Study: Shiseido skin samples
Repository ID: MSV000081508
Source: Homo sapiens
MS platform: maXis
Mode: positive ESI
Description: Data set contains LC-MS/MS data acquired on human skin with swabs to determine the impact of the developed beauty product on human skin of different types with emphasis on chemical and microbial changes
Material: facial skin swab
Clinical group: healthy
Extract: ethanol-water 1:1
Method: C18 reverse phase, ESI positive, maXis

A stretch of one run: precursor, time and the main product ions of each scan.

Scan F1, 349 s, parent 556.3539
| m/z | rel. int. |
|---|---|
| 104.081 | 37 |
| 118.099 | 23 |
| 129.094 | 21 |
| 129.125 | 20 |
| 162.112 | 23 |
| 165.101 | 42 |
| 184.122 | 19 |
| 223.107 | 36 |
| 249.148 | 28 |
| 254.228 | 23 |
| 277.205 | 29 |
| 287.143 | 19 |
| 309.177 | 24 |
| 313.283 | 23 |
| 328.129 | 34 |
| 328.155 | 37 |
| 341.088 | 21 |
| 341.386 | 35 |
| 357.134 | 28 |
| 357.222 | 19 |
| 400.270 | 27 |
| 403.003 | 22 |
| 440.024 | 22 |
| 470.853 | 25 |
| 503.307 | 27 |
| 520.394 | 23 |
| 532.586 | 21 |
| 540.128 | 19 |
| 550.628 | 44 |
| 553.325 | 22 |
| 553.880 | 23 |
| 554.376 | 23 |
| 554.538 | 23 |
| 556.348 | 100 |

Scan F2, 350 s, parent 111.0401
| m/z | rel. int. |
|---|---|
| 74.975 | 45 |
| 79.019 | 31 |
| 82.963 | 10 |
| 88.022 | 53 |
| 92.942 | 6 |
| 99.013 | 100 |

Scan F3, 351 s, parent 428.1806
| m/z | rel. int. |
|---|---|
| 119.050 | 18 |
| 129.092 | 17 |
| 161.013 | 16 |
| 240.985 | 21 |
| 257.137 | 22 |
| 262.995 | 11 |
| 273.005 | 15 |
| 304.895 | 20 |
| 327.033 | 12 |
| 335.148 | 14 |
| 351.134 | 16 |
| 353.213 | 13 |
| 354.123 | 10 |
| 357.144 | 8 |
| 368.867 | 8 |
| 369.165 | 33 |
| 370.143 | 23 |
| 384.843 | 29 |
| 392.982 | 12 |
| 394.399 | 15 |
| 401.265 | 21 |
| 405.161 | 100 |
| 406.167 | 17 |
| 407.144 | 11 |
| 408.497 | 15 |
| 408.935 | 21 |
| 409.149 | 14 |
| 410.164 | 22 |
| 411.180 | 13 |
| 417.504 | 17 |
| 423.131 | 15 |
| 423.174 | 88 |
| 424.172 | 37 |
| 426.154 | 20 |
| 428.175 | 67 |

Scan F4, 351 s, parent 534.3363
| m/z | rel. int. |
|---|---|
| 89.059 | 19 |
| 103.076 | 35 |
| 109.065 | 24 |
| 183.120 | 15 |
| 231.173 | 13 |
| 235.901 | 18 |
| 246.932 | 20 |
| 266.955 | 16 |
| 277.001 | 10 |
| 289.902 | 24 |
| 291.127 | 18 |
| 299.150 | 21 |
| 299.179 | 21 |
| 315.897 | 12 |
| 324.879 | 12 |
| 329.189 | 9 |
| 345.075 | 15 |
| 349.200 | 15 |
| 351.217 | 10 |
| 356.849 | 21 |
| 389.192 | 12 |
| 405.164 | 11 |
| 417.331 | 15 |
| 429.352 | 17 |
| 451.163 | 11 |
| 456.105 | 9 |
| 471.322 | 13 |
| 496.356 | 15 |
| 504.748 | 19 |
| 517.106 | 11 |
| 521.961 | 25 |
| 531.304 | 13 |
| 531.370 | 11 |
| 531.862 | 23 |
| 534.331 | 100 |

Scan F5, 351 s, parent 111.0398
| m/z | rel. int. |
|---|---|
| 79.016 | 100 |
| 82.943 | 59 |
| 88.023 | 86 |
| 91.030 | 69 |
| 97.029 | 73 |
| 99.012 | 64 |
| 100.028 | 65 |

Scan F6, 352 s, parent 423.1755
| m/z | rel. int. |
|---|---|
| 126.055 | 5 |
| 207.150 | 8 |
| 217.027 | 8 |
| 222.978 | 5 |
| 245.891 | 6 |
| 252.980 | 6 |
| 259.131 | 7 |
| 277.013 | 5 |
| 291.018 | 7 |
| 292.047 | 6 |
| 295.012 | 11 |
| 318.251 | 4 |
| 326.160 | 4 |
| 343.003 | 4 |
| 351.130 | 22 |
| 352.022 | 5 |
| 352.141 | 6 |
| 353.018 | 5 |
| 357.145 | 5 |
| 369.139 | 15 |
| 370.147 | 11 |
| 375.228 | 6 |
| 378.103 | 6 |
| 387.150 | 12 |
| 388.153 | 6 |
| 394.266 | 7 |
| 398.163 | 5 |
| 404.376 | 5 |
| 405.161 | 100 |
| 406.163 | 26 |
| 407.155 | 10 |
| 420.930 | 5 |
| 421.137 | 5 |
| 421.191 | 4 |
| 421.362 | 5 |
| 423.174 | 82 |

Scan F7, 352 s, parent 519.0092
| m/z | rel. int. |
|---|---|
| 91.068 | 12 |
| 96.110 | 13 |
| 103.076 | 21 |
| 160.107 | 14 |
| 162.108 | 16 |
| 177.114 | 23 |
| 236.963 | 14 |
| 247.011 | 16 |
| 251.084 | 15 |
| 274.906 | 12 |
| 284.264 | 11 |
| 305.156 | 17 |
| 318.082 | 14 |
| 335.909 | 18 |
| 345.916 | 11 |
| 348.883 | 14 |
| 348.978 | 17 |
| 349.190 | 19 |
| 353.332 | 12 |
| 373.209 | 13 |
| 386.881 | 13 |
| 410.273 | 20 |
| 438.460 | 26 |
| 439.262 | 12 |
| 461.804 | 16 |
| 464.014 | 15 |
| 491.950 | 12 |
| 494.010 | 17 |
| 498.994 | 26 |
| 506.200 | 12 |
| 507.499 | 100 |
| 508.000 | 31 |
| 508.265 | 16 |
| 517.275 | 18 |
| 517.334 | 72 |
| 519.003 | 22 |

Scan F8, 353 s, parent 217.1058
| m/z | rel. int. |
|---|---|
| 142.074 | 11 |
| 166.947 | 12 |
| 175.033 | 7 |
| 175.162 | 2 |
| 176.023 | 10 |
| 217.104 | 100 |

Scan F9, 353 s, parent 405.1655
| m/z | rel. int. |
|---|---|
| 240.997 | 9 |
| 277.009 | 12 |
| 287.166 | 12 |
| 292.105 | 4 |
| 297.038 | 13 |
| 298.873 | 10 |
| 310.315 | 3 |
| 312.185 | 2 |
| 316.847 | 13 |
| 351.130 | 32 |
| 354.435 | 4 |
| 357.884 | 11 |
| 358.242 | 13 |
| 369.146 | 10 |
| 370.210 | 14 |
| 376.007 | 13 |
| 378.143 | 12 |
| 378.858 | 10 |
| 385.156 | 2 |
| 386.156 | 13 |
| 386.881 | 9 |
| 387.151 | 26 |
| 388.152 | 3 |
| 389.145 | 14 |
| 389.848 | 17 |
| 390.226 | 10 |
| 403.201 | 10 |
| 403.230 | 10 |
| 405.165 | 100 |

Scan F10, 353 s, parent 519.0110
| m/z | rel. int. |
|---|---|
| 95.017 | 10 |
| 131.973 | 9 |
| 175.989 | 16 |
| 188.164 | 13 |
| 203.022 | 10 |
| 231.202 | 8 |
| 236.964 | 8 |
| 268.869 | 11 |
| 319.198 | 7 |
| 327.203 | 12 |
| 340.922 | 16 |
| 361.881 | 14 |
| 395.482 | 9 |
| 405.157 | 10 |
| 408.819 | 11 |
| 419.183 | 9 |
| 427.240 | 7 |
| 433.257 | 8 |
| 433.935 | 10 |
| 453.099 | 8 |
| 457.813 | 10 |
| 459.312 | 9 |
| 481.098 | 7 |
| 483.301 | 12 |
| 492.839 | 13 |
| 495.718 | 10 |
| 498.495 | 41 |
| 498.991 | 16 |
| 500.238 | 9 |
| 507.497 | 100 |
| 507.991 | 15 |
| 508.512 | 7 |
| 509.268 | 9 |
| 514.898 | 8 |
| 516.375 | 10 |
| 517.329 | 42 |

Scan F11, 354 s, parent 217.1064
| m/z | rel. int. |
|---|---|
| 116.006 | 19 |
| 173.098 | 13 |
| 204.024 | 11 |
| 211.070 | 19 |
| 217.104 | 100 |

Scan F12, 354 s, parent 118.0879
| m/z | rel. int. |
|---|---|
| 100.026 | 12 |
| 118.086 | 100 |

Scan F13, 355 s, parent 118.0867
| m/z | rel. int. |
|---|---|
| 118.086 | 100 |
| 118.125 | 19 |

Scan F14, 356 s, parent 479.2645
| m/z | rel. int. |
|---|---|
| 85.066 | 100 |
| 103.065 | 37 |
| 105.069 | 30 |
| 171.083 | 27 |
| 173.143 | 25 |
| 175.138 | 25 |
| 187.075 | 37 |
| 189.066 | 34 |
| 191.093 | 31 |
| 215.109 | 24 |
| 235.108 | 79 |
| 251.076 | 48 |
| 279.138 | 24 |
| 311.174 | 24 |
| 315.347 | 24 |
| 318.101 | 42 |
| 319.784 | 39 |
| 327.209 | 27 |
| 335.146 | 27 |
| 337.179 | 25 |
| 340.958 | 46 |
| 356.196 | 25 |
| 357.187 | 47 |
| 361.193 | 29 |
| 364.998 | 36 |
| 370.205 | 29 |
| 375.200 | 73 |
| 404.829 | 35 |
| 408.201 | 30 |
| 439.238 | 28 |
| 439.297 | 34 |
| 449.025 | 42 |
| 454.785 | 24 |
| 469.965 | 27 |
| 475.304 | 32 |
| 479.259 | 40 |

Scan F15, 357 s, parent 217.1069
| m/z | rel. int. |
|---|---|
| 125.090 | 6 |
| 187.098 | 12 |
| 192.984 | 10 |
| 217.106 | 100 |

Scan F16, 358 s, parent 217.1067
| m/z | rel. int. |
|---|---|
| 194.108 | 21 |
| 217.105 | 100 |

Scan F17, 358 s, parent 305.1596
| m/z | rel. int. |
|---|---|
| 186.118 | 13 |
| 201.106 | 8 |
| 212.235 | 7 |
| 232.852 | 6 |
| 233.034 | 2 |
| 233.091 | 3 |
| 270.904 | 7 |
| 276.922 | 13 |
| 286.910 | 14 |
| 287.205 | 10 |
| 288.040 | 12 |
| 288.894 | 7 |
| 303.140 | 10 |
| 303.179 | 8 |
| 303.239 | 12 |
| 305.157 | 100 |

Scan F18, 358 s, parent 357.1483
| m/z | rel. int. |
|---|---|
| 122.093 | 13 |
| 170.160 | 7 |
| 229.205 | 14 |
| 254.909 | 19 |
| 262.892 | 12 |
| 271.926 | 25 |
| 275.087 | 20 |
| 285.191 | 8 |
| 301.370 | 4 |
| 310.904 | 18 |
| 311.188 | 14 |
| 312.184 | 22 |
| 312.325 | 15 |
| 320.147 | 16 |
| 329.194 | 11 |
| 331.225 | 19 |
| 338.915 | 18 |
| 339.193 | 16 |
| 339.886 | 27 |
| 344.802 | 4 |
| 349.141 | 12 |
| 355.287 | 17 |
| 357.149 | 100 |

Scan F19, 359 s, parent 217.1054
| m/z | rel. int. |
|---|---|
| 133.014 | 12 |
| 151.938 | 9 |
| 163.025 | 10 |
| 197.010 | 8 |
| 217.106 | 100 |

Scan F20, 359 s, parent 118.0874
| m/z | rel. int. |
|---|---|
| 101.024 | 13 |
| 118.086 | 100 |

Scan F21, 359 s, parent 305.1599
| m/z | rel. int. |
|---|---|
| 113.058 | 7 |
| 138.024 | 11 |
| 171.009 | 8 |
| 187.127 | 4 |
| 224.121 | 10 |
| 244.012 | 9 |
| 263.196 | 8 |
| 275.906 | 4 |
| 285.146 | 10 |
| 305.159 | 100 |

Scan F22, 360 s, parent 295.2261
| m/z | rel. int. |
|---|---|
| 166.956 | 81 |
| 203.025 | 91 |
| 226.956 | 68 |
| 237.213 | 76 |
| 239.093 | 49 |
| 253.144 | 100 |
| 254.278 | 97 |
| 260.977 | 94 |
| 277.218 | 62 |

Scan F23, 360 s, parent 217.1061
| m/z | rel. int. |
|---|---|
| 83.085 | 10 |
| 106.046 | 6 |
| 176.981 | 29 |
| 177.056 | 16 |
| 198.958 | 19 |
| 200.920 | 17 |
| 217.106 | 100 |

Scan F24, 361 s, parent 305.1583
| m/z | rel. int. |
|---|---|
| 167.104 | 13 |
| 169.094 | 15 |
| 225.221 | 9 |
| 245.076 | 8 |
| 270.878 | 9 |
| 289.154 | 8 |
| 305.158 | 100 |

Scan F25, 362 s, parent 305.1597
| m/z | rel. int. |
|---|---|
| 243.868 | 100 |
| 261.153 | 65 |
| 285.271 | 88 |
| 288.124 | 41 |
| 292.014 | 50 |
| 303.140 | 45 |
| 303.178 | 67 |

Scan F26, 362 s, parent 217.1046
| m/z | rel. int. |
|---|---|
| 96.095 | 16 |
| 111.059 | 16 |
| 141.046 | 20 |
| 217.103 | 100 |

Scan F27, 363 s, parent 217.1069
| m/z | rel. int. |
|---|---|
| 85.101 | 19 |
| 120.984 | 14 |
| 171.033 | 10 |
| 183.114 | 14 |
| 200.926 | 12 |
| 215.122 | 15 |
| 217.106 | 100 |

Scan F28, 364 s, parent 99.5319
| m/z | rel. int. |
|---|---|
| 77.995 | 49 |
| 79.019 | 47 |
| 88.024 | 99 |
| 88.041 | 15 |
| 88.085 | 19 |
| 91.896 | 7 |
| 96.007 | 56 |
| 97.028 | 100 |

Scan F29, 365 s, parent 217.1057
| m/z | rel. int. |
|---|---|
| 105.035 | 15 |
| 118.941 | 3 |
| 128.141 | 12 |
| 131.970 | 6 |
| 182.943 | 16 |
| 187.098 | 10 |
| 212.066 | 15 |
| 217.105 | 100 |

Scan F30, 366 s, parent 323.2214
| m/z | rel. int. |
|---|---|
| 93.072 | 16 |
| 189.045 | 18 |
| 267.872 | 10 |
| 281.122 | 11 |
| 285.922 | 13 |
| 291.894 | 18 |
| 293.042 | 27 |
| 305.256 | 16 |
| 321.241 | 32 |
| 323.222 | 100 |

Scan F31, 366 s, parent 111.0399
| m/z | rel. int. |
|---|---|
| 88.019 | 4 |
| 88.521 | 28 |
| 90.525 | 42 |
| 93.241 | 10 |
| 98.512 | 100 |
| 99.530 | 68 |
| 99.676 | 15 |
| 100.448 | 8 |
| 108.537 | 74 |

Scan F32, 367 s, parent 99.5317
| m/z | rel. int. |
|---|---|
| 87.001 | 36 |
| 88.025 | 100 |
| 97.024 | 5 |

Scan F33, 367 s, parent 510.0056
| m/z | rel. int. |
|---|---|
| 133.085 | 37 |
| 189.052 | 14 |
| 206.930 | 14 |
| 227.201 | 31 |
| 229.917 | 13 |
| 230.010 | 23 |
| 278.103 | 14 |
| 316.220 | 12 |
| 317.941 | 15 |
| 329.151 | 11 |
| 344.819 | 22 |
| 359.837 | 13 |
| 363.865 | 14 |
| 374.888 | 17 |
| 377.885 | 17 |
| 394.782 | 21 |
| 399.109 | 16 |
| 400.825 | 19 |
| 423.497 | 12 |
| 432.757 | 12 |
| 442.480 | 17 |
| 445.333 | 19 |
| 445.855 | 19 |
| 453.933 | 14 |
| 464.823 | 20 |
| 469.337 | 17 |
| 471.969 | 17 |
| 478.920 | 28 |
| 481.307 | 14 |
| 491.752 | 18 |
| 492.140 | 15 |
| 492.862 | 20 |
| 498.497 | 17 |
| 507.496 | 100 |
| 507.997 | 24 |
| 508.168 | 17 |

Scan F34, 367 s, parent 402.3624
| m/z | rel. int. |
|---|---|
| 162.067 | 51 |
| 191.073 | 35 |
| 195.083 | 36 |
| 196.104 | 19 |
| 278.017 | 27 |
| 283.262 | 36 |
| 284.264 | 69 |
| 302.292 | 21 |
| 312.871 | 21 |
| 320.280 | 23 |
| 326.920 | 22 |
| 341.270 | 18 |
| 347.863 | 18 |
| 351.130 | 17 |
| 361.876 | 43 |
| 363.849 | 30 |
| 374.904 | 8 |
| 384.842 | 9 |
| 385.196 | 23 |
| 385.246 | 29 |
| 385.996 | 17 |
| 391.670 | 29 |
| 400.177 | 19 |
| 400.220 | 5 |
| 400.333 | 79 |
| 402.363 | 100 |

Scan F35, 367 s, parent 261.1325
| m/z | rel. int. |
|---|---|
| 171.989 | 2 |
| 190.990 | 7 |
| 233.770 | 1 |
| 239.934 | 8 |
| 242.092 | 7 |
| 250.941 | 12 |
| 259.234 | 4 |
| 261.132 | 100 |

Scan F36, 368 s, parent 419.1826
| m/z | rel. int. |
|---|---|
| 107.060 | 10 |
| 148.983 | 6 |
| 199.102 | 10 |
| 219.062 | 8 |
| 276.856 | 8 |
| 299.901 | 4 |
| 301.181 | 4 |
| 311.058 | 10 |
| 316.904 | 7 |
| 321.148 | 8 |
| 323.971 | 9 |
| 324.175 | 8 |
| 328.383 | 11 |
| 330.841 | 7 |
| 338.895 | 13 |
| 341.144 | 5 |
| 349.178 | 8 |
| 362.659 | 5 |
| 365.155 | 11 |
| 366.156 | 7 |
| 367.827 | 3 |
| 368.864 | 6 |
| 370.883 | 11 |
| 371.294 | 9 |
| 372.167 | 7 |
| 374.224 | 10 |
| 381.344 | 7 |
| 383.149 | 13 |
| 396.753 | 8 |
| 401.167 | 10 |
| 402.168 | 4 |
| 417.255 | 7 |
| 419.179 | 100 |

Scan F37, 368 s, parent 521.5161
| m/z | rel. int. |
|---|---|
| 117.092 | 30 |
| 123.093 | 38 |
| 123.119 | 32 |
| 132.094 | 26 |
| 133.086 | 54 |
| 164.115 | 28 |
| 175.093 | 26 |
| 197.052 | 39 |
| 207.103 | 38 |
| 227.203 | 69 |
| 232.921 | 28 |
| 247.001 | 32 |
| 250.918 | 35 |
| 252.966 | 33 |
| 280.860 | 37 |
| 283.170 | 44 |
| 292.880 | 34 |
| 330.973 | 34 |
| 340.926 | 32 |
| 350.987 | 34 |
| 415.835 | 29 |
| 415.895 | 31 |
| 437.204 | 29 |
| 451.948 | 32 |
| 453.780 | 28 |
| 466.319 | 30 |
| 498.491 | 25 |
| 498.572 | 26 |
| 498.652 | 44 |
| 502.313 | 33 |
| 506.537 | 28 |
| 507.498 | 91 |
| 508.012 | 79 |
| 513.959 | 30 |
| 519.333 | 100 |
| 519.844 | 31 |

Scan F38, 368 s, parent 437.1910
| m/z | rel. int. |
|---|---|
| 104.104 | 9 |
| 137.136 | 10 |
| 219.054 | 7 |
| 240.981 | 15 |
| 263.231 | 6 |
| 277.008 | 10 |
| 277.033 | 8 |
| 292.826 | 8 |
| 293.866 | 12 |
| 297.197 | 11 |
| 336.914 | 10 |
| 364.835 | 7 |
| 365.170 | 8 |
| 366.040 | 7 |
| 368.870 | 9 |
| 371.168 | 7 |
| 380.090 | 7 |
| 381.760 | 6 |
| 383.127 | 9 |
| 383.144 | 9 |
| 384.139 | 8 |
| 387.988 | 7 |
| 389.802 | 14 |
| 390.845 | 12 |
| 401.169 | 23 |
| 402.169 | 8 |
| 403.192 | 8 |
| 409.878 | 6 |
| 419.176 | 72 |
| 419.273 | 15 |
| 420.181 | 36 |
| 420.462 | 9 |
| 426.845 | 7 |
| 435.149 | 12 |
| 435.206 | 8 |
| 437.185 | 100 |

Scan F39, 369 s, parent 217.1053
| m/z | rel. int. |
|---|---|
| 156.951 | 14 |
| 169.947 | 8 |
| 194.897 | 19 |
| 217.105 | 100 |

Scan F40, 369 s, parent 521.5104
| m/z | rel. int. |
|---|---|
| 117.092 | 18 |
| 121.099 | 20 |
| 130.058 | 21 |
| 157.084 | 19 |
| 208.956 | 19 |
| 215.127 | 17 |
| 227.198 | 47 |
| 245.114 | 21 |
| 297.188 | 18 |
| 311.218 | 24 |
| 314.378 | 21 |
| 321.242 | 18 |
| 323.285 | 23 |
| 368.876 | 26 |
| 368.976 | 27 |
| 395.477 | 39 |
| 418.014 | 21 |
| 424.475 | 19 |
| 433.945 | 19 |
| 437.192 | 21 |
| 442.000 | 20 |
| 451.969 | 23 |
| 472.968 | 25 |
| 482.819 | 22 |
| 490.151 | 17 |
| 490.987 | 18 |
| 493.832 | 18 |
| 498.496 | 95 |
| 498.977 | 16 |
| 499.491 | 20 |
| 507.507 | 100 |
| 508.000 | 59 |
| 516.140 | 34 |
| 519.015 | 17 |
| 519.334 | 65 |
| 519.836 | 42 |
